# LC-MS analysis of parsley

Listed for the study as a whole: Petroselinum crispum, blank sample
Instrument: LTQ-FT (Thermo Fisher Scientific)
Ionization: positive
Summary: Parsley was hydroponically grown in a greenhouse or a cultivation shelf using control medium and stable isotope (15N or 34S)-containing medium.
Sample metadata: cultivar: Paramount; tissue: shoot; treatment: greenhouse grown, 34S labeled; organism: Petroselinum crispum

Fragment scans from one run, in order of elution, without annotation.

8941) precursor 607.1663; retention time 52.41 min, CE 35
{(271.0648, 846); (272.1353, 914); (404.1762, 33); (475.1943, 279); (476.2191, 1000)}

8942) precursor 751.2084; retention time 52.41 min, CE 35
{(271.0768, 602); (272.0738, 389); (273.1765, 224); (433.1668, 35); (434.1982, 49); (435.1517, 56); (476.2404, 29); (503.1845, 40); (504.1573, 32); (505.1942, 54); (519.0897, 343); (520.1548, 584); (521.1302, 1000); (667.1051, 62); (735.0479, 27)}

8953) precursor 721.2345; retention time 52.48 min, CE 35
{(271.0838, 1000); (433.0720, 441); (559.2520, 80)}

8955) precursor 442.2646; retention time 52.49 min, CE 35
{(133.0636, 148); (164.8649, 92); (179.2025, 84); (187.1447, 58); (191.1782, 72); (211.1185, 144); (222.9717, 99); (227.1302, 40); (258.7395, 238); (261.9039, 30); (262.7152, 91); (264.2010, 116); (269.1682, 44); (271.2618, 67); (283.0338, 95); (293.2366, 69); (294.8916, 1000); (315.0538, 47); (321.1652, 58); (323.3695, 67); (333.7850, 69); (354.7852, 90); (356.3017, 40); (367.9616, 177); (371.3236, 60); (373.9169, 120); (396.1689, 173); (400.3075, 40); (401.3554, 134); (413.2360, 225); (413.9391, 60); (415.1969, 196); (424.2553, 758); (425.1391, 33); (428.1720, 151); (428.8554, 85)}

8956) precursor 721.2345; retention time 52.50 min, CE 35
{(271.0343, 1000); (272.1933, 162); (433.0724, 497); (434.1491, 101); (559.2296, 143); (560.1567, 52)}

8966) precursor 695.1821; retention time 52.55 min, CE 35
{(299.1620, 59); (315.1223, 1000); (477.0522, 51); (519.1436, 37); (563.1189, 387); (609.0685, 88)}

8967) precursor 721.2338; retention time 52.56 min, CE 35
{(271.1158, 1000); (433.0923, 431); (559.2801, 78)}

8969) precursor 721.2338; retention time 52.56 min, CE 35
{(271.0529, 1000); (272.0569, 162); (433.0920, 479); (434.1328, 117); (559.2242, 116); (560.2481, 52)}

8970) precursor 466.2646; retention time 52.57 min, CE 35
{(137.1012, 126); (143.1018, 48); (145.1451, 50); (155.0680, 226); (161.1136, 52); (165.0228, 72); (173.1313, 493); (175.1669, 74); (177.0241, 66); (197.0507, 57); (202.8279, 62); (205.1157, 66); (221.1856, 131); (222.9928, 57); (233.2455, 135); (239.1912, 64); (251.2434, 312); (257.1796, 65); (258.9091, 347); (269.1484, 342); (276.8562, 85); (281.1362, 66); (287.2547, 1000); (295.1601, 596); (317.0144, 380); (340.0462, 53); (344.3232, 48); (409.1266, 55); (420.3571, 59); (421.7586, 112); (422.3784, 287); (438.3862, 117); (447.7860, 96); (448.4256, 99); (449.1510, 151); (457.7854, 212)}

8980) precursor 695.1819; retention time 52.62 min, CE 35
{(299.1441, 63); (315.1353, 1000); (477.0790, 53); (519.1763, 43); (563.1660, 395); (609.2217, 70)}

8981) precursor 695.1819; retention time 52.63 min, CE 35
{(299.1635, 59); (315.1043, 1000); (316.1534, 35); (477.0773, 39); (519.1242, 36); (563.0775, 415); (564.2122, 22); (609.0143, 86)}

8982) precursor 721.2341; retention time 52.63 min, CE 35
{(271.0493, 1000); (433.0356, 422); (559.1782, 82)}

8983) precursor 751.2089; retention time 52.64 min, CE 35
{(271.1043, 945); (313.0671, 30); (433.0922, 31); (503.1492, 98); (519.0991, 1000)}

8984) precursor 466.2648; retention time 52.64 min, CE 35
{(138.9574, 64); (147.0051, 44); (149.8537, 43); (165.1413, 41); (173.0497, 84); (197.0919, 74); (215.0378, 101); (221.0555, 81); (233.1709, 40); (239.2825, 49); (241.0390, 34); (251.1134, 339); (255.0767, 64); (258.8583, 264); (269.0529, 138); (271.0650, 68); (273.7167, 81); (281.3037, 109); (287.0693, 1000); (290.2901, 88); (295.0359, 199); (299.0114, 54); (313.2011, 37); (317.0666, 119); (319.2318, 46); (354.2557, 36); (398.9187, 48); (409.4008, 48); (420.3437, 70); (422.3967, 171); (431.0866, 68); (438.2544, 85); (448.1576, 398); (449.0307, 155); (451.2546, 40); (457.8997, 124)}

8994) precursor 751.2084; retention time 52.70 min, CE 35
{(271.0851, 932); (313.2206, 27); (367.1355, 22); (433.1468, 29); (503.2502, 111); (519.0613, 1000)}

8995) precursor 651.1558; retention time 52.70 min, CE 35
{(271.0942, 1000); (403.1349, 21); (433.1743, 51); (475.1511, 30); (519.1386, 620); (565.1057, 64)}

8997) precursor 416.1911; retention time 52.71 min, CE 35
{(133.0833, 795); (149.9523, 124); (168.1622, 138); (176.8261, 84); (188.0255, 78); (189.1684, 66); (201.0560, 109); (224.0514, 65); (226.2063, 56); (248.9023, 324); (254.1790, 51); (257.1670, 98); (267.1288, 82); (272.1334, 65); (277.2719, 129); (284.2000, 373); (292.0239, 123); (294.9875, 336); (304.0696, 51); (309.2940, 177); (310.0279, 79); (311.0137, 153); (318.2040, 127); (321.3986, 89); (324.1400, 56); (327.9922, 114); (329.9120, 133); (353.7217, 56); (354.7869, 162); (359.2257, 88); (371.3781, 157); (379.1841, 206); (397.7724, 666); (398.4098, 334); (399.2188, 1000); (402.2990, 180)}

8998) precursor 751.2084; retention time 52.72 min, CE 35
{(233.1658, 24); (271.0640, 970); (272.0874, 608); (313.1127, 32); (433.0970, 35); (434.1883, 25); (476.1577, 22); (486.1921, 20); (503.1616, 73); (504.1343, 142); (519.0468, 775); (520.1292, 1000); (716.0914, 20); (734.3255, 22)}

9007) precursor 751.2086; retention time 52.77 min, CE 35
{(233.0331, 52); (271.0909, 1000); (433.0696, 40); (503.1602, 120); (519.1381, 980); (665.0729, 25)}

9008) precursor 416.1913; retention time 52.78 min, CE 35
{(133.1205, 463); (134.8787, 150); (159.9822, 50); (182.0168, 62); (200.0236, 50); (221.1528, 182); (238.1661, 50); (254.9732, 45); (258.7242, 79); (263.1490, 98); (264.7373, 50); (283.9734, 59); (288.3617, 54); (311.2202, 99); (318.2998, 54); (328.2073, 145); (335.2596, 67); (339.0158, 62); (352.9542, 58); (359.0040, 109); (360.1578, 88); (369.9550, 71); (371.2738, 155); (372.2939, 250); (374.0856, 45); (375.3576, 62); (380.2828, 45); (381.2036, 71); (382.2644, 97); (384.3473, 58); (385.3196, 67); (397.2702, 229); (398.2843, 1000); (399.2738, 822); (401.0230, 133); (402.1904, 92)}

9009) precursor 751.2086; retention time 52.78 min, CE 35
{(233.0323, 65); (234.1158, 26); (271.0776, 954); (272.0812, 577); (313.2477, 20); (432.9940, 50); (434.2047, 46); (475.3522, 23); (486.2814, 27); (503.2150, 90); (504.2316, 132); (519.1203, 738); (520.1481, 1000); (590.5147, 33); (666.2506, 37); (734.3250, 36)}

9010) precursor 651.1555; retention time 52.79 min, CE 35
{(271.1267, 1000); (272.1026, 556); (404.2512, 21); (433.0806, 31); (434.0943, 45); (475.0834, 22); (476.2195, 46); (519.1603, 385); (520.1402, 603); (565.1602, 30); (566.1979, 64)}

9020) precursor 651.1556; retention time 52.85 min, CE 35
{(271.0761, 1000); (433.0950, 50); (475.1625, 31); (519.0692, 607); (565.0299, 58)}

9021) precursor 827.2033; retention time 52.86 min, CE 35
{(271.0131, 573); (291.2068, 44); (433.0737, 64); (475.1008, 24); (519.0916, 1000); (557.1423, 20); (579.2029, 42); (651.1883, 37); (703.1796, 21); (741.0423, 21)}

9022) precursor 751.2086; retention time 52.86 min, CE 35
{(233.1386, 106); (234.1356, 24); (271.0367, 1000); (272.0538, 417); (313.1945, 23); (432.9940, 60); (434.1006, 39); (475.0397, 24); (476.1580, 23); (503.1837, 109); (504.2531, 91); (519.0773, 809); (520.0779, 703); (590.4545, 20); (665.2675, 24); (666.1057, 29); (733.2419, 24); (734.1559, 24)}

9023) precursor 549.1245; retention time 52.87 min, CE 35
{(301.0987, 1000); (463.1202, 41)}

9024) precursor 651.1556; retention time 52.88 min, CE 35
{(271.0548, 1000); (272.0422, 630); (403.1473, 31); (433.0435, 33); (434.0607, 57); (475.1459, 24); (476.1904, 24); (519.1238, 424); (520.1236, 618); (565.0640, 27); (566.0486, 60)}

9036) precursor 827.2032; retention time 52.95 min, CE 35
{(271.0958, 587); (291.2156, 40); (433.1484, 61); (519.0797, 1000); (579.0962, 49); (651.1024, 34); (741.0292, 24)}

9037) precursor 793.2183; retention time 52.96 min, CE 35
{(271.0678, 865); (433.0386, 110); (475.1646, 33); (501.0648, 27); (519.0883, 1000); (545.3002, 46); (707.1678, 30); (775.3019, 27)}

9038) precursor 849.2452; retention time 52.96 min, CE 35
{(271.0781, 457); (433.0691, 66); (519.0843, 1000); (539.2654, 21); (547.1492, 34); (565.2122, 125); (583.0740, 65); (786.6225, 22); (787.2734, 206); (813.1903, 76); (831.0783, 606)}

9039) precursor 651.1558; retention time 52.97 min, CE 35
{(271.0910, 1000); (272.0512, 689); (404.2070, 25); (433.0892, 24); (434.0318, 44); (476.3096, 23); (519.1487, 360); (520.0844, 786); (565.2401, 32); (566.1338, 58); (634.2413, 22)}

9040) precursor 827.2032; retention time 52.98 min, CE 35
{(271.0638, 651); (272.0799, 385); (291.1453, 61); (292.1321, 38); (309.0586, 25); (433.1174, 53); (434.2190, 64); (475.9839, 25); (519.0919, 791); (520.1051, 1000); (579.3044, 24); (580.2052, 68); (651.1324, 34); (652.1211, 39); (703.8576, 26); (742.1260, 32)}

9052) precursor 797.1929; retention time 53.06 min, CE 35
{(261.0938, 33); (271.0871, 566); (433.1511, 72); (475.1430, 26); (519.1161, 1000); (549.2047, 51); (651.1376, 38); (711.0331, 29)}

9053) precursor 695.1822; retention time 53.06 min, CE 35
{(299.1329, 60); (315.1570, 1000); (447.1169, 38); (563.0649, 454)}

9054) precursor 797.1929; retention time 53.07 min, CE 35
{(261.1264, 42); (262.0498, 24); (271.0900, 632); (272.1210, 331); (403.1181, 21); (433.0608, 68); (434.1539, 49); (476.1770, 30); (519.1023, 812); (520.1099, 1000); (549.1268, 40); (550.2451, 72); (651.1462, 28); (652.2303, 54); (711.9544, 32); (780.2003, 21)}

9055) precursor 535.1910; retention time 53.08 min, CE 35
{(172.9200, 61); (188.2350, 37); (190.8533, 31); (192.1599, 41); (262.8172, 69); (271.1980, 98); (279.1864, 40); (287.2040, 828); (293.1423, 52); (305.1815, 35); (321.1238, 33); (328.3479, 46); (337.0908, 79); (345.2150, 42); (347.2525, 35); (355.3755, 50); (364.2606, 45); (367.0386, 61); (386.2787, 44); (388.1199, 27); (405.1664, 265); (420.4581, 31); (446.1647, 38); (448.3805, 83); (452.4344, 76); (453.2213, 53); (471.3061, 35); (475.4252, 76); (491.1365, 65); (492.3011, 73); (499.2057, 117); (505.4714, 104); (506.2974, 40); (517.0950, 1000); (518.2466, 294); (519.2202, 43)}

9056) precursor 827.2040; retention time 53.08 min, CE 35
{(271.0464, 543); (291.0648, 46); (308.9002, 25); (433.1030, 56); (475.0034, 26); (519.2155, 1000); (557.1159, 27); (579.1403, 67); (651.2807, 32); (741.0291, 23)}

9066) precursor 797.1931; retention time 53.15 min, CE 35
{(261.0154, 38); (271.0622, 548); (433.0753, 61); (475.2703, 27); (519.1121, 1000); (549.1635, 46); (651.1840, 43)}

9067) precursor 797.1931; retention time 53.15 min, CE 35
{(261.0513, 45); (262.1351, 23); (271.0269, 606); (272.0666, 318); (433.0997, 58); (434.1029, 64); (475.1129, 21); (476.2141, 23); (519.1004, 772); (520.1005, 1000); (549.0665, 32); (550.1480, 80); (652.0917, 52); (712.1040, 34); (780.0991, 22)}

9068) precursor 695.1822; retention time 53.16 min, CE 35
{(299.1181, 55); (315.0861, 1000); (447.2236, 36); (563.0662, 451)}
